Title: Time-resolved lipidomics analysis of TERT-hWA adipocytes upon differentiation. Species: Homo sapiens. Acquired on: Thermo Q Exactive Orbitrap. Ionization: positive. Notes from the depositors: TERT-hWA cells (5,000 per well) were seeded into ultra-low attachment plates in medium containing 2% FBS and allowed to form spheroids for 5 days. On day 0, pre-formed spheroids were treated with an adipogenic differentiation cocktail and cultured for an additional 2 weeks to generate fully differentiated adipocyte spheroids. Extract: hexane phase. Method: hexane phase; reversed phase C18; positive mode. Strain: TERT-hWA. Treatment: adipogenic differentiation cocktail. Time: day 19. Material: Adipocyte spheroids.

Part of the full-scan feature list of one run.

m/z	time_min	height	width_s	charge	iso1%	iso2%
375.2507	2.59	8.0e4	16	-	-	-
732.5473	2.59	7.2e4	16	1	53	-
265.1802	2.59	7.1e4	11	-	-	-
353.2688	2.59	4.9e4	16	-	-	-
530.3695	2.59	3.9e4	13	-	-	-
560.4163	2.59	3.5e4	19	-	-	-
318.1662	2.59	3.2e4	208	-	-	-
442.3362	2.59	3.1e4	13	-	-	-
296.8628	2.59	2.6e4	208	-	-	-
746.5627	2.59	2.5e4	136	-	-	-
378.9297	2.59	2.5e4	173	-	-	-
302.2693	2.59	2.1e4	43	-	-	-
491.3752	2.59	1.9e4	22	-	-	-
360.2300	2.63	2.9e5	11	-	-	-
354.3005	2.63	2.7e5	16	1	22	-
326.2692	2.63	1.9e5	16	1	24	-
331.2244	2.63	1.5e5	16	1	19	-
688.5213	2.63	1.1e5	16	1	41	-
444.3237	2.63	1.1e5	8	-	-	-
285.3348	2.63	3.3e4	179	-	-	-
264.8527	2.63	1.6e4	53	-	-	-
332.2797	2.68	1.5e5	13	-	-	-
287.2219	2.68	1.1e5	29	-	-	-
486.3434	2.68	8.5e4	13	-	-	-
516.3904	2.68	6.4e4	19	-	-	-
285.2427	2.68	3.0e4	133	-	-	-
526.3973	2.68	2.4e4	13	-	-	-
366.2639	2.68	2.1e4	64	-	-	-
287.2008	2.68	1.5e4	27	-	-	-
452.3586	2.72	2.6e5	11	1	24	-
644.4952	2.72	1.6e5	13	1	38	-
702.5371	2.72	4.3e4	133	-	-	-
600.4690	2.77	2.3e5	16	1	39	-
658.5110	2.77	7.5e4	160	1	43	-
472.3642	2.77	6.2e4	22	1	33	-
295.2268	2.77	4.7e4	32	-	-	-
482.3702	2.77	3.9e4	11	-	-	-
348.8777	2.77	1.9e4	114	-	-	-
442.3171	2.81	7.7e4	13	-	-	-
362.8533	2.81	5.0e4	268	-	-	-
438.3436	2.81	4.5e4	16	-	-	-
470.3499	2.81	2.6e4	13	-	-	-
456.3687	2.81	1.9e4	13	-	-	-
408.3325	2.86	3.0e5	13	1	25	-
428.3378	2.86	5.8e4	21	-	-	-
554.4270	2.86	5.5e4	11	-	-	-
436.3640	2.86	5.4e4	13	-	-	-
615.4880	2.86	4.7e4	21	-	-	-
294.8783	2.86	2.7e4	141	-	-	-
648.4691	2.90	9.7e4	13	-	-	-
321.2425	2.90	8.5e4	11	-	-	-
412.3426	2.90	7.7e4	13	-	-	-
384.3113	2.90	7.2e4	13	-	-	-
588.4113	2.90	5.4e4	16	-	-	-
394.3173	2.90	4.4e4	19	-	-	-
360.8507	2.90	1.7e4	48	-	-	-
436.7980	2.90	1.4e4	16	-	-	-
398.2905	2.95	8.0e4	13	-	-	-
426.3227	2.95	4.4e4	19	-	-	-
368.8098	2.95	2.0e4	29	-	-	-
286.8341	2.95	2.0e4	115	-	-	-
392.3373	2.99	8.9e4	13	-	-	-
544.3853	2.99	7.8e4	11	-	-	-
510.4008	2.99	7.6e4	13	-	-	-
571.4618	2.99	6.9e4	96	-	-	-
604.4426	3.04	1.9e5	11	1	37	-
386.2906	3.04	1.2e5	16	-	-	-
323.2217	3.04	1.1e5	13	-	-	-
394.2593	3.04	1.8e4	56	-	-	-
321.2060	3.04	1.8e4	32	-	-	-
466.3746	3.08	8.5e4	13	-	-	-
414.8682	3.08	4.7e4	311	-	-	-
275.2006	3.08	1.6e4	64	-	-	-
500.3589	3.12	8.6e4	13	-	-	-
422.2905	3.12	4.1e4	513	-	-	-
363.3106	3.17	1.5e5	11	-	-	-
306.3005	3.17	1.3e5	479	1	20	-
530.3694	3.17	8.5e4	13	-	-	-
485.1132	3.17	7.0e4	19	1	37	-
329.2450	3.17	6.3e4	13	-	-	-
445.1205	3.17	5.2e4	19	1	33	-
371.1015	3.17	4.4e4	24	-	-	-
335.3351	3.17	3.3e4	169	-	-	-
290.2773	3.17	2.2e4	64	-	-	-
406.8361	3.17	2.1e4	43	-	-	-
703.5403	3.17	1.7e4	37	-	-	-
364.8504	3.17	1.7e4	90	-	-	-
271.1696	3.17	1.6e4	69	-	-	-
330.2281	3.17	1.4e4	29	-	-	-
293.1734	3.17	1.3e4	35	-	-	-
320.2798	3.21	1.1e5	13	-	-	-
348.3110	3.21	1.1e5	13	-	-	-
298.3471	3.21	9.4e4	492	1	24	-
303.2532	3.21	5.1e4	11	-	-	-
297.0826	3.21	4.7e4	24	-	-	-
540.4129	3.21	2.7e4	24	-	-	-
336.2906	3.21	2.3e4	21	-	-	-
352.3214	3.21	2.1e4	21	-	-	-
352.2480	3.21	1.7e4	19	-	-	-
552.7889	3.21	1.4e4	13	-	-	-
319.2846	3.26	2.4e5	13	1	16	-
456.3326	3.26	1.2e5	11	-	-	-
422.3481	3.26	1.1e5	13	-	-	-
356.9098	3.26	6.4e4	438	-	-	-
396.3113	3.26	2.5e4	13	-	-	-
380.1989	3.26	1.9e4	40	-	-	-
301.2934	3.26	1.6e4	34	-	-	-
363.9443	3.26	1.6e4	42	-	-	-
365.3460	3.30	8.6e4	13	-	-	-
259.2057	3.30	4.5e4	311	-	-	-
298.2377	3.30	1.9e4	27	-	-	-
432.3690	3.30	1.6e4	11	-	-	-
408.2303	3.35	1.9e5	324	-	-	-
334.3317	3.35	1.5e5	206	-	-	-
356.3163	3.35	2.6e4	24	-	-	-
273.2213	3.35	1.6e4	32	-	-	-
292.2122	3.35	1.5e4	16	-	-	-
292.2849	3.39	2.8e5	19	1	18	-
452.3375	3.39	6.3e4	189	-	-	-
346.8804	3.39	4.9e4	273	-	-	-
418.3174	3.39	2.3e4	11	-	-	-
535.9029	3.39	1.7e4	21	-	-	-
412.3062	3.43	1.1e5	13	-	-	-
500.3955	3.43	7.7e4	13	-	-	-
420.3326	3.43	7.5e4	13	-	-	-
427.2463	3.43	1.8e4	40	-	-	-
300.1811	3.43	1.5e4	24	-	-	-
304.8946	3.48	1.1e5	338	-	-	-
378.3219	3.48	1.0e5	13	-	-	-
466.4109	3.48	4.0e4	147	-	-	-
448.3644	3.48	3.2e4	16	-	-	-
420.1546	3.48	2.4e4	11	-	-	-
472.8271	3.48	2.3e4	101	-	-	-
440.3861	3.48	1.8e4	13	-	-	-
365.8158	3.48	1.6e4	26	-	-	-
550.8442	3.52	2.1e4	48	-	-	-
360.3112	3.57	2.1e5	13	1	18	-
315.2532	3.57	1.3e5	18	-	-	-
456.2304	3.57	8.2e4	182	-	-	-
450.3218	3.57	6.3e4	184	-	-	-
337.2352	3.57	4.9e4	21	-	-	-
254.1965	3.57	2.1e4	157	-	-	-
264.8527	3.57	1.5e4	24	-	-	-
368.2800	3.61	7.1e4	13	-	-	-
396.3115	3.61	5.6e4	13	-	-	-
380.2800	3.61	5.0e4	37	-	-	-
335.2216	3.61	4.1e4	75	-	-	-
318.2430	3.61	1.7e4	34	-	-	-
456.3689	3.65	1.1e5	13	-	-	-
566.8149	3.65	2.3e4	136	-	-	-
453.3415	3.65	2.2e4	136	-	-	-
283.1491	3.65	1.7e4	56	-	-	-
422.3846	3.70	8.4e4	142	-	-	-
334.2953	3.70	5.5e4	16	-	-	-
362.3267	3.70	2.7e4	13	-	-	-
283.1905	3.70	2.0e4	32	-	-	-
377.2690	3.70	1.8e4	13	-	-	-
606.7880	3.70	1.7e4	16	-	-	-
257.0999	3.70	1.6e4	26	-	-	-
265.1805	3.70	1.6e4	18	-	-	-
476.3172	3.74	1.3e5	11	-	-	-
328.3576	3.74	9.2e4	510	-	-	-
601.4405	3.74	2.1e4	11	-	-	-
324.8085	3.74	1.7e4	21	-	-	-
372.3476	3.74	1.5e4	27	-	-	-
716.5528	3.79	5.3e4	16	-	-	-
368.8717	3.79	1.5e4	24	-	-	-
682.3640	3.83	5.2e4	120	1	42	-
422.8092	3.83	1.9e4	96	-	-	-
672.5264	3.87	7.7e4	16	-	-	-
409.2339	3.87	5.6e4	219	-	-	-
654.3328	3.87	4.4e4	109	-	-	-
287.1545	3.87	4.3e4	295	-	-	-
420.8120	3.87	3.5e4	216	-	-	-
295.9568	3.87	3.3e4	225	-	-	-
370.3685	3.87	2.6e4	99	-	-	-
432.8383	3.87	2.3e4	42	-	-	-
304.3002	3.87	2.3e4	197	-	-	-
306.2643	3.87	2.0e4	48	-	-	-
495.8340	3.87	1.9e4	27	-	-	-
375.8444	3.87	1.8e4	35	-	-	-
418.3170	3.92	2.8e5	11	1	28	-
384.3113	3.92	2.7e5	13	1	26	-
412.3426	3.92	1.3e5	13	-	-	-
288.9222	3.92	1.3e5	410	-	-	-
628.5003	3.92	1.2e5	19	1	37	-
351.3303	3.92	8.1e4	88	-	-	-
294.8660	3.92	7.8e4	257	-	-	-
430.8412	3.92	4.9e4	338	-	-	-
303.2319	3.92	4.6e4	66	-	-	-
377.3266	3.92	4.2e4	182	-	-	-
429.2619	3.92	3.4e4	163	-	-	-
552.7884	3.92	3.3e4	80	-	-	-
454.3290	3.92	2.7e4	30	-	-	-
457.2338	3.92	2.4e4	123	-	-	-
329.3612	3.92	2.4e4	72	-	-	-
423.3878	3.92	2.4e4	40	-	-	-
436.3640	3.92	2.3e4	51	-	-	-
324.2018	3.92	2.0e4	40	-	-	-
556.7860	3.92	1.7e4	32	-	-	-
